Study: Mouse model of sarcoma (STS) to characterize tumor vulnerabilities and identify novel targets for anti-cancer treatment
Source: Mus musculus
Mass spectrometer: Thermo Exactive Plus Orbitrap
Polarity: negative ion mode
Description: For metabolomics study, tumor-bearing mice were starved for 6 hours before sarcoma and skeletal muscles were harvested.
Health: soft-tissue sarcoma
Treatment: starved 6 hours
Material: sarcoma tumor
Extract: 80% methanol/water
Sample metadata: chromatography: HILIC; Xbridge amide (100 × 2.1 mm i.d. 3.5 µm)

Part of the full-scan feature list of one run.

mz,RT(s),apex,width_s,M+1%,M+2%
181.051,132,1.1e5,33,-,-
372.312,132,1.0e5,14,25,-
409.273,132,5.2e4,14,39,-
414.323,132,3.3e4,8,-,-
95.025,132,2.7e4,19,-,-
96.584,132,2.4e4,7,-,-
221.030,132,2.4e4,15,-,-
228.000,132,2.4e4,14,-,-
610.579,132,2.1e4,7,-,-
128.035,132,1.8e4,8,-,-
210.044,132,1.7e4,8,-,-
127.040,132,1.6e4,18,-,-
138.056,132,9.4e3,7,-,-
131.035,132,8.5e3,14,-,-
89.011,134,4.2e4,20,-,-
190.054,134,4.1e4,25,-,-
373.296,134,3.6e4,8,-,-
144.067,134,2.5e4,7,-,-
294.037,134,2.2e4,13,-,-
329.270,134,2.0e4,10,-,-
269.067,134,1.9e4,11,-,-
187.098,135,7.9e4,20,-,-
121.041,135,7.2e4,8,-,-
222.012,135,2.9e4,14,-,-
483.380,135,2.3e4,7,-,-
125.024,135,9.2e3,15,-,-
145.051,136,1.4e5,10,-,-
89.052,136,1.4e5,10,-,-
386.307,136,4.2e4,6,-,-
459.336,136,2.8e4,7,-,-
420.348,136,2.6e4,8,-,-
185.155,136,2.0e4,8,-,-
234.158,136,7.4e3,10,-,-
297.280,137,9.8e4,12,21,-
137.036,137,8.3e4,27,-,-
165.041,137,2.5e4,7,-,-
283.252,137,2.2e4,10,-,-
116.072,138,5.8e4,32,-,-
368.317,138,4.8e4,8,-,-
172.142,138,2.8e4,8,-,-
423.327,138,2.7e4,8,-,-
125.900,138,2.4e4,10,-,-
71.015,138,1.1e4,14,-,-
114.936,139,8.9e4,7,-,-
344.273,139,3.0e4,8,-,-
323.296,139,2.8e4,7,-,-
376.299,139,1.1e4,8,-,-
125.946,139,9.0e3,10,-,-
232.119,139,9.0e3,16,-,-
116.928,142,1.8e5,7,-,-
142.973,142,7.9e4,10,-,-
70.946,142,7.6e4,21,-,-
72.943,142,7.4e4,24,-,-
140.976,142,6.7e4,11,-,-
301.254,142,5.3e4,7,-,-
195.976,142,3.9e4,8,-,-
193.979,142,3.7e4,6,-,-
123.949,142,2.8e4,8,-,-
243.968,142,2.2e4,7,-,-
437.304,143,2.2e5,7,27,31
108.902,143,8.1e4,31,-,-
198.024,143,5.3e4,10,-,-
230.965,143,1.3e4,7,-,-
341.095,143,1.2e4,10,-,-
335.079,143,9.2e3,12,-,-
94.981,144,2.1e5,20,-,-
152.002,144,1.6e5,19,-,-
325.184,144,1.5e5,12,-,-
155.002,144,1.5e5,14,-,-
126.987,144,1.0e5,19,-,-
199.038,144,9.3e4,15,-,-
112.988,144,8.7e4,12,-,-
89.006,144,7.7e4,20,-,-
110.899,144,6.8e4,19,-,-
89.005,144,6.2e4,7,-,-
115.921,144,5.2e4,14,-,-
110.976,144,4.5e4,7,-,-
172.991,144,4.0e4,5,-,-
111.020,144,3.8e4,10,-,-
160.062,144,3.6e4,13,-,-
212.002,144,3.5e4,6,-,-
89.001,144,3.5e4,7,-,-
335.255,144,2.9e4,5,-,-
161.009,144,1.4e4,11,-,-
129.056,146,2.5e5,12,-,-
146.983,146,1.6e5,15,-,-
300.040,146,1.3e5,19,-,-
152.996,146,9.4e4,20,-,-
212.023,146,6.4e4,15,-,-
297.153,146,5.4e4,11,-,-
148.980,146,4.5e4,15,-,-
153.992,146,3.1e4,20,-,-
211.001,146,2.7e4,13,-,-
248.973,146,2.4e4,12,-,-
311.169,147,1.4e5,12,24,-
79.957,147,7.2e4,8,-,-
223.039,147,6.1e4,13,-,-
339.200,147,5.3e4,11,20,-
534.356,147,1.3e4,7,-,-
176.039,147,1.2e4,14,-,-
